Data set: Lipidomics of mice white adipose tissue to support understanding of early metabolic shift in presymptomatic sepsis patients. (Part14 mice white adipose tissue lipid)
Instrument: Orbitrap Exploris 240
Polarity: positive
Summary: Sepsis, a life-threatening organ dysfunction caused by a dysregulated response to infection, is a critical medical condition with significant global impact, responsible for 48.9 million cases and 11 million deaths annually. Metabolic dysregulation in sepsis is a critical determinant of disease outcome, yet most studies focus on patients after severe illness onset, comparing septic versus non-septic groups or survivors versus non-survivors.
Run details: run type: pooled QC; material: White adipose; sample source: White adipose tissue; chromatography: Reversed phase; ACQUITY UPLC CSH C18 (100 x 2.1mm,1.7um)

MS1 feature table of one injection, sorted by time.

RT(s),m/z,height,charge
229,635.149,1.4e6,-
230,716.228,4.9e6,-
230,572.422,2.6e6,1
230,354.409,1.9e6,-
230,719.228,9.7e5,-
230,419.292,8.9e5,-
230,440.410,7.8e5,-
231,381.336,4.1e6,1
231,403.318,1.9e6,-
231,426.394,1.2e6,-
231,614.163,6.9e5,-
232,612.165,1.7e6,-
233,669.156,4.2e6,-
233,554.176,3.3e6,1
233,670.153,3.2e6,1
233,709.146,2.2e6,1
233,763.254,7.5e5,-
233,492.193,7.5e5,-
233,841.157,7.4e5,-
233,840.157,8.3e5,-
233,712.491,6.6e5,-
234,238.099,1.4e6,-
234,537.149,8.0e5,-
235,734.242,9.9e5,1
235,340.394,3.2e6,1
235,338.342,2.4e6,1
235,211.206,1.1e6,-
235,761.275,9.2e5,1
236,582.171,1.0e6,1
237,744.224,4.6e6,1
237,716.193,2.3e6,1
237,653.124,8.7e5,1
237,522.204,6.2e5,-
238,738.506,8.4e5,1
239,410.318,6.2e6,1
239,432.300,2.1e6,1
239,882.113,6.3e5,1
239,409.310,2.4e6,-
239,448.274,7.6e5,1
240,612.165,2.2e6,-
240,614.164,8.3e5,1
241,836.253,2.3e6,1
241,808.222,1.4e6,1
241,785.146,8.5e5,1
241,928.229,7.8e5,1
241,764.523,6.2e5,1
241,593.158,5.6e6,1
241,780.190,3.3e6,1
241,745.154,6.7e5,1
242,746.238,7.2e6,1
242,505.387,2.0e6,1
242,257.211,1.9e6,1
242,586.439,1.9e6,1
242,840.157,1.9e6,1
242,805.120,1.7e6,1
242,764.180,1.6e6,1
242,597.114,1.5e6,1
242,507.402,1.4e6,1
242,611.168,1.2e6,-
242,513.349,1.1e6,1
242,579.105,8.9e5,1
242,711.201,8.7e5,1
242,730.210,8.3e5,1
243,709.148,7.5e6,1
243,725.120,3.5e6,1
243,850.179,1.7e6,1
243,864.194,1.2e6,1
243,896.219,9.9e5,1
243,878.210,9.0e5,1
243,868.189,6.7e5,1
243,203.179,6.4e5,-
243,221.190,9.0e5,-
244,657.227,1.6e6,-
244,459.383,6.8e5,1
245,598.147,4.0e6,-
245,504.441,2.8e6,1
245,429.089,2.3e6,-
245,211.206,1.7e6,1
245,633.150,1.2e6,-
245,518.457,1.2e6,1
245,658.226,1.1e6,1
245,880.262,8.9e5,-
245,447.099,8.5e5,1
245,634.151,8.2e5,-
245,882.261,6.9e5,1
245,497.339,6.6e5,-
245,255.195,4.9e6,1
245,237.185,4.0e6,1
245,532.473,3.7e6,1
245,476.410,1.9e6,1
245,664.286,1.6e6,1
245,908.293,1.4e6,1
245,419.316,1.3e6,1
245,481.365,1.2e6,1
247,685.186,5.3e6,1
247,577.127,4.7e6,1
247,489.055,3.9e6,1
247,637.185,1.3e6,-
247,684.203,1.1e6,-
247,707.169,4.1e6,1
247,723.143,3.9e6,1
247,746.260,2.0e6,-
248,716.229,1.5e6,1
248,765.161,1.1e6,-
248,727.140,9.0e5,-
249,628.249,1.6e6,-
249,492.405,9.1e5,-
249,227.451,8.0e5,-
249,431.086,7.3e5,-
249,285.010,7.0e5,-
249,597.173,3.7e6,-
249,617.153,3.7e6,1
249,203.086,3.4e6,-
249,300.061,2.8e6,-
249,599.152,2.5e6,-
249,536.165,2.4e6,-
249,281.052,2.2e6,-
249,610.239,1.9e6,1
249,415.037,1.5e6,1
249,301.059,1.5e6,-
249,580.196,1.3e6,-
249,602.178,1.3e6,-
249,650.126,1.1e6,-
249,359.028,1.0e6,-
249,344.976,6.2e5,-
250,209.102,2.9e6,-
250,579.198,1.8e6,-
250,623.236,1.7e6,-
250,600.146,1.7e6,1
250,601.180,1.6e6,-
250,461.324,1.4e6,-
250,581.198,1.4e6,-
250,652.285,1.1e6,-
250,766.158,1.0e6,-
250,818.242,8.0e5,-
250,503.888,4.7e6,2
250,201.112,9.5e5,-
250,477.297,8.1e5,-
251,1006.767,1.5e6,1
251,880.210,1.0e6,-
251,879.208,9.6e5,-
252,670.241,2.9e6,1
252,850.178,1.5e6,1
252,649.125,1.0e6,-
252,732.186,1.1e6,1
252,224.128,9.6e5,-
253,431.068,1.0e6,1
255,852.230,6.7e6,1
255,505.087,4.0e6,1
255,778.210,2.0e6,1
255,653.124,1.1e6,1
255,743.175,8.6e5,1
255,716.229,7.3e5,1
255,690.450,6.3e5,1
256,758.276,5.5e6,1
256,744.261,3.9e6,1
256,723.143,3.5e6,1
256,707.169,3.4e6,1
256,521.117,1.5e6,1
256,708.210,6.4e5,1
256,710.169,6.3e5,1
258,538.181,6.4e6,1
258,223.064,1.5e6,-
258,431.350,9.2e5,1
258,431.104,9.1e5,1
258,482.457,8.8e5,1
258,426.394,1.2e6,1
258,409.368,1.2e6,1
258,454.425,7.2e5,1
258,821.221,6.9e5,-
259,656.190,9.7e5,1
260,598.149,3.0e6,1
260,926.250,1.7e6,1
260,823.237,9.2e5,-
260,211.206,7.3e5,-
260,698.500,6.5e5,1
261,726.531,3.6e6,1
261,670.468,2.5e6,1
261,764.270,1.0e6,-
261,764.106,9.3e5,-
261,864.194,7.5e5,1
261,776.194,6.7e5,-
261,732.140,6.3e5,-
262,850.179,2.1e6,1
262,878.210,1.2e6,1
262,711.112,8.5e5,1
262,714.250,5.6e6,1
262,763.110,9.5e5,-
262,313.114,7.9e5,-
263,783.110,5.4e6,1
263,804.227,4.8e6,-
263,805.228,4.1e6,1
263,818.243,4.0e6,1
263,429.089,2.3e6,1
263,795.208,1.1e6,1
263,763.273,1.1e6,-
263,768.135,8.4e5,-
264,526.410,9.2e5,1
264,1006.767,7.3e5,-
264,769.134,6.8e5,-
264,788.197,2.4e6,-
264,789.197,2.0e6,-
264,730.538,1.5e6,1
264,786.147,1.3e6,1
264,767.135,9.8e5,-
264,824.237,9.0e5,1
265,836.253,7.3e6,1
265,745.154,4.4e6,1
265,822.237,1.9e6,-
265,503.887,1.9e6,2
265,785.147,1.5e6,-
265,405.373,1.4e6,1
265,734.512,1.2e6,1
265,801.120,1.0e6,1
265,441.358,8.7e5,-
265,339.289,7.8e5,1
265,577.127,7.6e5,1
265,496.472,7.5e5,-
265,458.384,6.5e5,-
265,758.276,5.8e6,1
265,808.223,4.8e6,-
265,809.224,4.1e6,1
265,426.394,7.7e5,1
267,239.095,3.3e6,1
267,535.170,2.8e6,1
267,221.084,2.7e6,-
267,447.384,1.4e6,1
267,356.070,1.4e6,-
267,520.473,9.6e5,1
267,357.067,8.8e5,-
267,553.141,8.2e5,-
267,375.096,6.7e5,-
267,598.503,6.3e5,-
268,972.164,7.4e6,1
268,580.228,3.2e6,1
268,1028.227,2.4e6,1
268,926.249,1.7e6,1
268,542.442,7.1e5,1
268,223.059,6.5e5,-
269,431.068,2.4e6,1
269,424.333,1.8e6,1
269,422.399,1.7e6,1
269,573.126,6.4e5,1
269,506.087,9.4e5,-
270,822.482,4.0e6,1
271,801.552,8.6e6,1
271,829.584,1.6e6,1
271,461.435,1.5e6,1
271,714.249,3.1e6,1
271,666.450,8.0e5,-
272,1000.193,8.6e5,1
272,672.130,7.9e5,-
273,836.200,2.7e6,1
273,550.446,1.4e6,1
273,515.409,7.8e5,-
273,202.078,7.6e6,1
273,751.619,3.2e6,1
273,613.111,2.6e6,-
273,300.061,1.7e6,-
273,613.079,1.3e6,-
273,823.604,1.3e6,1
273,762.217,1.2e6,1
273,555.403,1.1e6,-
273,639.179,6.2e5,-
274,299.062,7.5e6,-
274,355.070,5.9e6,-
274,297.082,5.4e6,1
274,654.210,3.3e6,1
274,376.313,2.6e6,2
274,281.051,1.8e6,1
274,203.086,1.7e6,-
274,633.092,1.6e6,1
274,301.058,1.3e6,-
274,373.081,1.3e6,1
274,225.043,1.2e6,-
274,638.180,6.7e5,-
275,896.165,1.2e6,1
275,834.274,1.6e6,1
275,626.180,1.4e6,1
276,554.442,4.5e6,1
276,778.210,2.5e6,1
277,799.140,7.2e5,1
277,658.440,6.2e5,-
277,732.554,7.0e5,-
278,806.243,3.9e6,1
278,743.174,3.7e6,1
278,490.233,3.4e6,1
278,653.124,1.7e6,1
278,783.164,1.1e6,1
278,820.259,1.0e6,1
278,656.225,9.1e5,1
279,854.230,1.5e6,-
279,688.491,9.2e5,1
279,554.175,1.0e6,-
281,927.250,1.2e6,-
281,580.228,2.1e6,-
281,579.105,1.7e6,-
281,760.203,1.3e6,-
281,581.230,1.3e6,-
281,928.249,1.2e6,-
281,580.106,1.1e6,-
282,535.170,1.6e6,-
282,691.539,1.3e6,-
283,447.118,7.1e6,-
284,790.248,5.7e6,1
284,227.022,5.2e6,-
284,341.018,4.1e6,-
284,692.464,3.0e6,-
284,361.026,2.7e6,-
285,761.209,5.6e6,1
285,227.450,3.8e6,-
285,415.037,3.6e6,-
285,315.093,3.0e6,-
286,817.260,7.2e6,-
286,281.051,5.8e6,-
286,248.059,4.8e6,-
286,283.030,2.9e6,-
286,827.243,2.4e6,-
286,778.109,7.6e6,-
286,360.028,4.3e6,-
286,308.025,3.9e6,-
287,803.245,7.7e6,-
287,802.248,2.9e6,-
288,822.278,3.9e6,-
288,792.247,1.8e6,-
289,705.212,4.3e6,-
289,740.523,2.6e6,-
289,926.250,1.8e6,-
290,227.448,8.5e5,-
290,628.195,5.9e6,1
290,714.507,1.0e6,-
291,760.529,1.9e6,1
291,573.127,1.6e6,1
291,969.261,1.0e6,-
291,852.236,8.9e5,-
291,615.162,7.0e5,-
292,912.197,4.5e6,1
292,751.620,3.1e6,1
292,376.313,1.7e6,2
292,672.131,6.5e5,-
292,624.520,1.1e6,-
292,448.118,8.8e5,-
292,794.248,7.0e5,-
293,569.460,6.5e5,-
294,608.465,1.2e6,-
294,672.243,9.6e5,-
295,655.103,7.1e5,-
295,788.196,1.6e6,1
295,764.106,1.1e6,-
295,758.276,8.4e5,1
295,712.528,7.8e5,-
295,466.426,7.4e5,-
295,656.105,7.2e5,1
295,623.041,6.2e5,-
296,790.211,7.3e6,1
296,783.110,3.6e6,1
296,804.227,2.0e6,1
296,764.270,1.4e6,-
296,762.542,1.1e6,-
296,669.176,8.6e5,1
296,822.147,8.0e5,1
296,707.211,6.7e5,-
297,730.245,1.3e6,1
297,595.136,1.0e6,-
297,727.142,1.0e6,1
297,692.465,7.5e5,-
297,801.161,3.2e6,1
297,667.177,1.7e6,-
299,645.476,1.7e6,2
299,865.233,1.2e6,-
299,430.653,6.3e5,3
299,624.255,2.1e6,1
299,614.162,1.9e6,-
299,556.173,6.9e5,-
300,613.164,2.6e6,-
300,596.137,6.5e5,1
300,716.522,6.5e5,1
301,503.108,8.1e6,1
301,686.182,1.8e6,1
301,579.196,1.1e6,1
301,892.261,6.8e5,1
302,878.249,6.3e5,1
303,878.570,6.3e5,1
303,818.243,3.8e6,1
303,656.190,2.6e6,1
303,896.166,1.2e6,1
304,596.223,2.5e6,1
304,940.228,1.2e6,1
304,968.259,1.2e6,1
304,912.197,3.7e6,1
305,668.465,4.2e6,1
305,878.204,1.4e6,1
305,675.544,8.9e5,1
306,566.212,4.9e6,1
306,864.232,1.6e6,-
306,850.178,1.1e6,1
306,866.232,1.1e6,-
306,1000.195,9.3e5,1
306,972.164,5.9e6,1
306,822.146,5.5e6,1
